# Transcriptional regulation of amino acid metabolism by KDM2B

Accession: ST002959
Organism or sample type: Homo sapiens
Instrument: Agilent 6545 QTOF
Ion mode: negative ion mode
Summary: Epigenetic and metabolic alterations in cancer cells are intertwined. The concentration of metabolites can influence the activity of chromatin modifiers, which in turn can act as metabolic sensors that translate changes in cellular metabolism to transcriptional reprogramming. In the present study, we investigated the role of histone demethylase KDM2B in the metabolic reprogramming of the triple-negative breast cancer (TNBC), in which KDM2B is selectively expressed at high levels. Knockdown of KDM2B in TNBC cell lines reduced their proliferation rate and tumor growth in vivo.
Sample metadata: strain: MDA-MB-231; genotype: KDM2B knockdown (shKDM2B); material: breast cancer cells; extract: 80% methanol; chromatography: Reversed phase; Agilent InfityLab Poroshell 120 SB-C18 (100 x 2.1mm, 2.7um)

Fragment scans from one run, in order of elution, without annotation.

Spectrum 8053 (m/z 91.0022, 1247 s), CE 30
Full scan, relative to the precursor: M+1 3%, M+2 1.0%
(50.2607,10000)
(60.2182,9257)
(69.2811,9473)
(72.5213,9784)
(73.6263,9784)
(85.7616,9874)

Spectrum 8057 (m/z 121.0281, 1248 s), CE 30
(51.3313,392)
(68.3825,484)
(71.6902,636)
(87.4432,411)
(103.3267,398)
(121.0280,10000)

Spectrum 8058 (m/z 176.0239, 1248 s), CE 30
(72.9916,484)
(78.9575,836)
(100.0078,2491)
(101.0036,10000)
(131.0136,710)
(133.0294,466)
(145.0286,839)
(146.0259,5356)
(146.9594,3401)
(174.0090,498)

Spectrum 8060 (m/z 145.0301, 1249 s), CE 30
(87.0244,1918)
(100.0077,788)
(101.0036,2266)
(145.0299,10000)

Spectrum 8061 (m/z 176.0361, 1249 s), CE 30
(78.9573,759)
(100.0077,3145)
(101.0035,10000)
(131.0145,701)
(133.0307,705)
(145.0301,552)
(146.0257,5757)
(146.9609,1067)
(174.0087,593)
(176.0341,818)

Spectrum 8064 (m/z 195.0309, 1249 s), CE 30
(61.0087,507)
(89.0034,1160)
(92.9275,571)
(116.9981,493)
(160.8403,10000)
(193.0153,451)

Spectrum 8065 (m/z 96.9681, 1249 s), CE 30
(78.9574,10000)
(79.9557,1469)

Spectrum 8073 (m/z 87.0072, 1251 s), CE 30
(65.2000,3083)
(72.9514,3655)
(75.9290,3711)
(87.0075,10000)

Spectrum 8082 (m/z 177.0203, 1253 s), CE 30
(78.9574,797)
(100.0078,1194)
(101.0036,10000)
(131.0137,533)
(133.0294,930)
(141.8674,983)
(146.0259,3098)
(175.0039,1980)
(177.0185,717)

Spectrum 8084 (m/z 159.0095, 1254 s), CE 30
(71.9610,120)
(100.0078,703)
(101.0035,1722)
(102.9878,110)
(114.9874,217)
(130.0152,106)
(130.9828,532)
(141.8672,178)
(159.0102,10000)

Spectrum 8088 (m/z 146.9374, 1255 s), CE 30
(70.0287,4177)
(71.2370,6274)
(76.2077,4478)
(84.1727,3564)
(87.9238,5386)
(102.9472,10000)
(107.7655,3230)
(118.3188,3545)
(126.7213,3831)

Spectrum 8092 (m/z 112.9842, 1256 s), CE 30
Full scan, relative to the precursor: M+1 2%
(68.9943,10000)
(112.9838,627)

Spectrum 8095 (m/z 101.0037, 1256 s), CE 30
(51.9214,590)
(67.2411,609)
(72.1880,1049)
(75.2799,641)
(78.4428,549)
(87.1053,611)
(90.4406,648)
(101.0036,10000)

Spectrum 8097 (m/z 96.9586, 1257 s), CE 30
(70.9759,125)
(78.9574,2915)
(79.9557,463)
(96.9584,10000)

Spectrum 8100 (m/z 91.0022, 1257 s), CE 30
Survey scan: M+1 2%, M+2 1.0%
(71.9211,8959)
(73.0431,10000)
(83.9257,9212)

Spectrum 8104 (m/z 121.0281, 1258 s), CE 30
(71.6885,771)
(79.3481,380)
(97.5451,366)
(108.9628,410)
(111.4034,356)
(121.0281,10000)

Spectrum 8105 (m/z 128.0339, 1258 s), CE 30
(51.2585,3884)
(66.2542,4019)
(74.5456,4285)
(104.1313,4214)
(128.0344,10000)

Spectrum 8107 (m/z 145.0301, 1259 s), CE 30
(62.0612,512)
(87.0244,3076)
(101.0036,1621)
(145.0301,10000)

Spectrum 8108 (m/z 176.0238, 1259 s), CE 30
(72.9916,459)
(75.0074,419)
(78.9574,465)
(100.0079,2976)
(101.0037,10000)
(131.0136,758)
(133.0297,808)
(145.0284,1088)
(146.0259,6597)
(146.9594,3425)

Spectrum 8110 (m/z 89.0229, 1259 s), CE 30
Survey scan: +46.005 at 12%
(59.0124,456)
(60.9915,412)
(79.8682,372)
(89.0232,10000)

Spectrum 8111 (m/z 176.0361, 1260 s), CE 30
(72.9916,435)
(78.9573,623)
(100.0077,2484)
(101.0035,10000)
(131.0135,594)
(133.0292,611)
(145.0284,498)
(146.0258,6060)
(146.9589,1203)
(176.0341,737)

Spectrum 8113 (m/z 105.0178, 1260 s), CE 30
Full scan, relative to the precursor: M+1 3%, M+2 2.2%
(59.0124,1998)
(72.9916,6323)
(75.0074,1091)
(105.0179,10000)

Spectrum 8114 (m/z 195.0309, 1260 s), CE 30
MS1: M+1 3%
(89.0033,987)
(92.9276,699)
(116.9981,409)
(130.9909,478)
(160.8403,10000)
(193.0153,513)

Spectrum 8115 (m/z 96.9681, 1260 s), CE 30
(78.9574,10000)
(79.9558,1063)

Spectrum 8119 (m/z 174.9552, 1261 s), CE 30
(72.9917,1213)
(75.0073,939)
(100.0078,2102)
(101.0036,4049)
(117.0353,479)
(118.9645,930)
(130.9424,1667)
(145.0286,1713)
(146.0260,3009)
(146.9593,10000)

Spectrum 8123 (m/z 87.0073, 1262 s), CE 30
(62.1090,3264)
(72.9496,3186)
(78.7621,3230)
(87.0075,10000)

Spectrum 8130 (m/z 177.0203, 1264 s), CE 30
(78.9574,437)
(100.0076,1271)
(101.0035,10000)
(131.0150,773)
(133.0306,845)
(141.8673,717)
(146.0256,3254)
(175.0037,1532)
(177.0195,759)

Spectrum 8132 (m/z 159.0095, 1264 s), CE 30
(71.9622,96)
(75.0074,115)
(100.0078,497)
(101.0036,1901)
(102.9868,201)
(114.0621,102)
(114.9874,177)
(130.9826,616)
(159.0102,10000)

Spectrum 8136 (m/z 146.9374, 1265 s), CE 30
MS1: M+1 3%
(57.0762,4099)
(79.9746,4717)
(87.9238,4944)
(101.0036,5962)
(102.9472,10000)
(112.9962,4722)

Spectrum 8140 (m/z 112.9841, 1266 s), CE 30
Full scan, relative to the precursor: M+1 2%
(68.9942,10000)
(112.9837,470)
